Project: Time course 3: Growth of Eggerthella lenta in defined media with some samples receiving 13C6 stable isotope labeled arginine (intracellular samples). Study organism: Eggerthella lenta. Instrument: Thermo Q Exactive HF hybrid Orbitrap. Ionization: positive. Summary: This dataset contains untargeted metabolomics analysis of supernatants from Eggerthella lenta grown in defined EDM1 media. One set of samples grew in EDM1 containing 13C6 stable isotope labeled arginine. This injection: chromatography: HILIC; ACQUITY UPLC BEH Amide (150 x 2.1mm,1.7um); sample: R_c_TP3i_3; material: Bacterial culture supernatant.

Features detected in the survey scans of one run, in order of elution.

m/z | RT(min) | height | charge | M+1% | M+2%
214.0638 | 1.72 | 1.6e5 | - | - | -
196.1835 | 1.72 | 7.8e4 | - | - | -
309.8953 | 1.72 | 6.6e4 | - | - | -
123.0554 | 1.73 | 4.3e5 | - | - | -
198.1769 | 1.73 | 3.1e5 | - | - | -
214.1490 | 1.73 | 3.1e5 | - | - | -
214.1803 | 1.73 | 1.7e5 | - | - | -
232.1914 | 1.73 | 1.1e5 | - | - | -
331.9165 | 1.73 | 8.7e4 | - | - | -
140.9665 | 1.73 | 6.1e4 | - | - | -
129.1023 | 1.73 | 5.8e4 | - | - | -
186.1685 | 1.73 | 5.0e4 | - | - | -
143.0897 | 1.73 | 4.7e4 | - | - | -
332.3162 | 1.74 | 2.2e5 | - | - | -
196.1615 | 1.74 | 2.1e5 | - | - | -
284.3316 | 1.74 | 1.5e5 | - | - | -
301.2053 | 1.74 | 1.1e5 | - | - | -
214.1227 | 1.74 | 9.3e4 | - | - | -
214.0515 | 1.74 | 7.5e4 | - | - | -
183.0005 | 1.74 | 7.4e4 | - | - | -
229.1998 | 1.74 | 7.4e4 | - | - | -
73.0649 | 1.74 | 6.2e4 | - | - | -
228.0082 | 1.74 | 6.0e4 | - | - | -
355.8766 | 1.74 | 5.3e4 | - | - | -
220.1328 | 1.74 | 4.3e4 | - | - | -
159.1129 | 1.75 | 2.2e5 | - | - | -
174.1128 | 1.75 | 9.2e4 | - | - | -
102.0550 | 1.75 | 9.1e4 | - | - | -
357.8237 | 1.75 | 6.3e4 | - | - | -
338.3420 | 1.75 | 5.7e4 | - | - | -
156.1021 | 1.76 | 2.1e5 | - | - | -
196.1189 | 1.76 | 7.8e4 | - | - | -
182.9403 | 1.76 | 7.5e4 | - | - | -
219.0483 | 1.76 | 5.1e4 | - | - | -
144.9928 | 1.76 | 5.0e4 | - | - | -
99.0918 | 1.76 | 5.0e4 | - | - | -
121.0397 | 1.77 | 6.4e5 | - | - | -
144.9758 | 1.77 | 1.6e5 | - | - | -
200.9723 | 1.77 | 1.4e5 | - | - | -
74.0940 | 1.77 | 1.0e5 | - | - | -
77.9989 | 1.77 | 7.4e4 | - | - | -
536.7279 | 1.77 | 6.1e4 | - | - | -
337.1214 | 1.77 | 5.4e4 | - | - | -
179.0642 | 1.77 | 4.9e4 | - | - | -
153.1388 | 1.77 | 4.1e4 | - | - | -
146.0602 | 1.77 | 5.0e5 | - | - | -
214.0672 | 1.77 | 2.7e5 | - | - | -
283.1753 | 1.77 | 2.5e5 | - | - | -
140.9668 | 1.77 | 7.1e4 | - | - | -
78.0422 | 1.77 | 6.3e4 | - | - | -
173.1284 | 1.77 | 6.3e4 | - | - | -
99.0554 | 1.77 | 4.2e4 | - | - | -
214.1454 | 1.78 | 2.9e5 | - | - | -
197.0013 | 1.78 | 8.7e4 | - | - | -
438.3792 | 1.78 | 4.1e4 | - | - | -
248.1286 | 1.79 | 1.3e5 | - | - | -
416.3370 | 1.79 | 6.0e4 | - | - | -
234.1153 | 1.79 | 5.7e4 | - | - | -
208.1699 | 1.79 | 5.1e4 | - | - | -
187.9813 | 1.79 | 5.1e4 | - | - | -
137.9986 | 1.79 | 4.8e4 | - | - | -
299.3060 | 1.80 | 1.5e5 | - | - | -
99.9692 | 1.80 | 8.4e4 | - | - | -
314.0146 | 1.80 | 4.7e4 | - | - | -
119.9753 | 1.80 | 4.3e4 | - | - | -
344.2281 | 1.81 | 6.6e5 | 1 | 13 | -
245.2667 | 1.81 | 1.3e5 | - | - | -
198.1958 | 1.81 | 8.8e4 | - | - | -
298.1342 | 1.81 | 8.3e4 | - | - | -
221.0113 | 1.81 | 8.2e4 | - | - | -
145.1054 | 1.81 | 5.3e4 | - | - | -
165.1388 | 1.81 | 4.6e4 | - | - | -
248.1487 | 1.81 | 4.5e4 | - | - | -
404.8166 | 1.81 | 4.2e4 | - | - | -
213.2072 | 1.82 | 9.1e4 | - | - | -
183.0304 | 1.82 | 8.1e4 | - | - | -
246.2426 | 1.82 | 4.7e4 | - | - | -
75.0936 | 1.82 | 4.6e4 | - | - | -
197.9800 | 1.82 | 4.5e4 | - | - | -
137.9644 | 1.82 | 4.5e4 | - | - | -
384.3473 | 1.83 | 1.1e5 | - | - | -
99.0137 | 1.85 | 1.1e5 | - | - | -
250.9854 | 1.86 | 5.8e4 | - | - | -
219.0484 | 1.86 | 4.5e4 | - | - | -
158.0812 | 1.87 | 4.7e4 | - | - | -
428.2489 | 1.87 | 4.4e4 | - | - | -
214.2085 | 1.87 | 4.2e4 | - | - | -
388.2544 | 1.88 | 3.6e5 | 1 | 16 | -
214.1485 | 1.88 | 2.9e5 | - | - | -
141.9534 | 1.88 | 2.2e5 | - | - | -
200.2371 | 1.88 | 9.8e4 | - | - | -
214.0601 | 1.88 | 9.0e4 | - | - | -
99.9692 | 1.88 | 8.7e4 | - | - | -
94.0653 | 1.88 | 5.5e4 | - | - | -
198.1768 | 1.89 | 2.5e5 | - | - | -
214.1202 | 1.89 | 1.1e5 | - | - | -
99.0137 | 1.89 | 7.9e4 | - | - | -
140.9667 | 1.89 | 6.3e4 | - | - | -
313.1437 | 1.89 | 5.9e4 | - | - | -
316.7973 | 1.89 | 4.7e4 | - | - | -
